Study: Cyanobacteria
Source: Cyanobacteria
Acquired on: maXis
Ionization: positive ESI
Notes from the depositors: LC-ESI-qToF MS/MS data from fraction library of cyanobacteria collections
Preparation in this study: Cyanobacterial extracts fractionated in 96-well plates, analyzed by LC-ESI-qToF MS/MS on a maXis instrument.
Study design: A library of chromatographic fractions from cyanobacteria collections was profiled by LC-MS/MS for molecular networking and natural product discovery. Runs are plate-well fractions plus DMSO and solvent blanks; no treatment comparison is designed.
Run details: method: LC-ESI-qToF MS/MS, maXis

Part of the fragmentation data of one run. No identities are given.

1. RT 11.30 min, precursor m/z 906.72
strong (>30%): 226.95 634.87 362.93 566.88
medium (5-30%): 903.56 575.27 702.87 770.85 498.90 906.69 661.29 430.92 519.24 904.56 515.24 228.97 838.85 279.11

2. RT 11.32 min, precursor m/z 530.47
strong (>30%): 530.53 226.95
medium (5-30%): 528.55 158.96
weak (<5%): 430.92 227.96 362.93 528.37 530.38 395.40 84.07 215.49 497.43 65.09 469.81 146.12 211.36 155.04

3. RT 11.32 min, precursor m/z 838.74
strong (>30%): 226.95 702.86
medium (5-30%): 566.90 634.88 362.93 770.85 294.93 430.92 498.90 158.97 567.85 559.25 838.59 51.73 797.80 475.89 580.87 772.84

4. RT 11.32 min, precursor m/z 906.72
strong (>30%): 226.95 498.91 904.57
medium (5-30%): 702.86 770.85 362.92 903.55 566.89 505.22 634.87 430.92 576.27 158.97 662.31 294.94 90.98 521.24 122.31

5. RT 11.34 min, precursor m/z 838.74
strong (>30%): 226.95 430.91 566.89
medium (5-30%): 702.86 634.87 770.86 158.96 294.94 838.83 362.93 704.81 704.91 430.98 123.09 136.54 295.96 770.94 327.23

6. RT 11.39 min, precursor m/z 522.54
strong (>30%): 522.60
weak (<5%): 270.32 184.89 520.57 320.87 520.51 388.85 268.30 302.38 117.07 141.17 443.13 442.31 520.19 88.64 385.95 216.92 395.24

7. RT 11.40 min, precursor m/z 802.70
strong (>30%): 226.95
medium (5-30%): 430.92 498.90 227.95 158.96 362.92 566.89 49.18 800.45 557.24 390.11 602.57 702.40 170.72 634.85 800.67 802.72 269.25

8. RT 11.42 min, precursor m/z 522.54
strong (>30%): 522.60
weak (<5%): 520.58 270.32 388.85 456.84 441.29 226.95 158.96 362.93 252.88 320.86 389.85 292.19 520.34 472.60 519.33 514.69 383.19

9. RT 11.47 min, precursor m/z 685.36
strong (>30%): 685.43 226.95
medium (5-30%): 430.92 362.94 379.91 289.24 320.86 685.62 581.80 685.33
weak (<5%): 236.13 515.97 498.91 682.50 110.01 235.13 389.86 354.85

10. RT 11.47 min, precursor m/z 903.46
strong (>30%): 226.95 903.55 362.93
medium (5-30%): 702.87 158.97 294.95 575.27 430.91 606.29 460.22 635.92 661.31 662.30 520.24 634.88 635.87 576.27 838.83

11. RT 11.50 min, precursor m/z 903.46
strong (>30%): 226.95 903.57 362.93
medium (5-30%): 770.86 520.25 430.91 566.90 634.88 519.24 460.22 498.89 505.23 575.26 158.96 431.91 661.31 521.25 886.54

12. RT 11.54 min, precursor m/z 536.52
strong (>30%): 536.58
medium (5-30%): 441.30 533.83 534.57 533.33 534.84 533.57 284.30 336.93 453.80 533.37 494.53 362.93 536.38 511.32 226.95 534.31 442.30

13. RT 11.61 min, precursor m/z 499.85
strong (>30%): 226.95
medium (5-30%): 158.96 496.57 497.58 362.93 320.88 114.54 294.94
weak (<5%): 227.96 457.15 466.81 129.11 314.19 497.82 190.25 198.66 363.92 495.56

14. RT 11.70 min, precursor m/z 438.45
strong (>30%): 438.50
medium (5-30%): 111.67 284.29 359.97 371.16 240.26 400.28 436.22 214.26 301.21 302.20 408.25 342.06 274.78 329.24 342.96

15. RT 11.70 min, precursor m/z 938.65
strong (>30%): 226.95
medium (5-30%): 634.88 362.93 430.91 158.96 770.85 938.54 294.94 440.16 582.27 626.25 494.55 625.27 572.21 727.40 465.19 589.21 741.35

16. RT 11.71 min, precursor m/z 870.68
strong (>30%): 226.95
medium (5-30%): 362.93 593.27 430.92 634.87 533.25 868.59 294.94 867.54 534.24 592.27 577.25 202.97 158.96 867.60 326.89 528.85 770.84

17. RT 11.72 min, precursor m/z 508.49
strong (>30%): 508.55
medium (5-30%): 441.30 506.57
weak (<5%): 506.54 505.52 508.82 505.38 371.17 256.26 439.15 226.95 442.30 240.86 467.29 242.94 302.18 506.37 257.28

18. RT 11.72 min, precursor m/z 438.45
strong (>30%): 438.51
medium (5-30%): 438.22 396.34 115.71 434.81 376.14 96.88 242.43 438.28 158.98 266.42 259.13 371.16 303.57 342.92 315.17 215.94 326.88

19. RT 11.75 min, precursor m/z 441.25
strong (>30%): 441.30
medium (5-30%): 438.50 439.51
weak (<5%): 315.16 441.24 107.64 439.28 439.36 262.96 371.17 285.30 406.08 135.06 370.94 399.26 439.30 329.14 419.36

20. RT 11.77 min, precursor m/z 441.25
strong (>30%): 441.18
medium (5-30%): 438.38 439.39
weak (<5%): 439.20 226.89 315.08 371.07 301.17 214.98 127.08 441.05 426.80 158.93 408.03 174.99 437.74 316.08 368.88

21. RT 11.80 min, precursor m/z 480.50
strong (>30%): 480.42
medium (5-30%): 441.18 226.89 158.92
weak (<5%): 478.40 442.18 239.09 310.88 478.16 480.11 348.18 315.39 220.23 480.29 150.72 145.06 411.01 480.21

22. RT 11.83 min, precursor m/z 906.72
strong (>30%): 226.89 362.83 430.79 770.63 575.10 903.31 634.70
medium (5-30%): 494.43 702.67 158.92 662.13 904.31 661.11 498.76 515.11 460.11 494.49 703.69

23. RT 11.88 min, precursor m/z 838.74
strong (>30%): 226.95 362.92 158.96
medium (5-30%): 566.89 702.86 634.87 770.85 704.62 430.91 703.87 838.85 403.21 498.90 172.13 838.91 294.94 441.29 567.90

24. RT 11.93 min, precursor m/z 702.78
strong (>30%): 226.83 430.67
medium (5-30%): 362.72 158.88 498.62 566.57 567.58 418.95 431.68 230.80 227.83 634.53 635.05 669.09 569.06 603.03 330.04 570.07

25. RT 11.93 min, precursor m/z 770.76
strong (>30%): 226.83 498.62 430.67 566.57
medium (5-30%): 158.88 634.52 362.73 702.47 635.52 770.45 404.15 587.46 126.87 770.41 186.98 537.47 159.88 432.65

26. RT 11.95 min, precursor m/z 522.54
strong (>30%): 522.45
medium (5-30%): 520.43
weak (<5%): 388.73 320.78 431.64 327.90 176.54 493.12 441.19 254.21 282.23 298.26 330.76 493.80 184.84 270.21 522.85 519.41

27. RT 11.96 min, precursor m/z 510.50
strong (>30%): 508.41 510.42
medium (5-30%): 441.18 226.89 90.76 256.30 200.05 471.03 57.23 381.71 505.77 510.33 252.40 338.29 507.43 284.22 376.85 493.40

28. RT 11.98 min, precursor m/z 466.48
strong (>30%): 466.40
medium (5-30%): 226.89 466.19 228.90
weak (<5%): 298.83 430.80 158.92 464.45 398.15 466.32 466.70 246.86 241.14 192.86 353.71 450.77 235.06 466.13

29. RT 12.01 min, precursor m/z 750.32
strong (>30%): 709.18 710.18 711.18 746.64
medium (5-30%): 747.64 712.18 695.16 750.28 226.89 693.15 158.92 748.31 709.28 447.78 631.15 146.08 204.92 362.83

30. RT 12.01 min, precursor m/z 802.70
strong (>30%): 226.89 566.72 802.33 158.92
medium (5-30%): 362.83 498.76 430.79 294.86 510.72 507.37 336.84 532.73 102.35 521.18 149.23 494.43 431.80 800.30
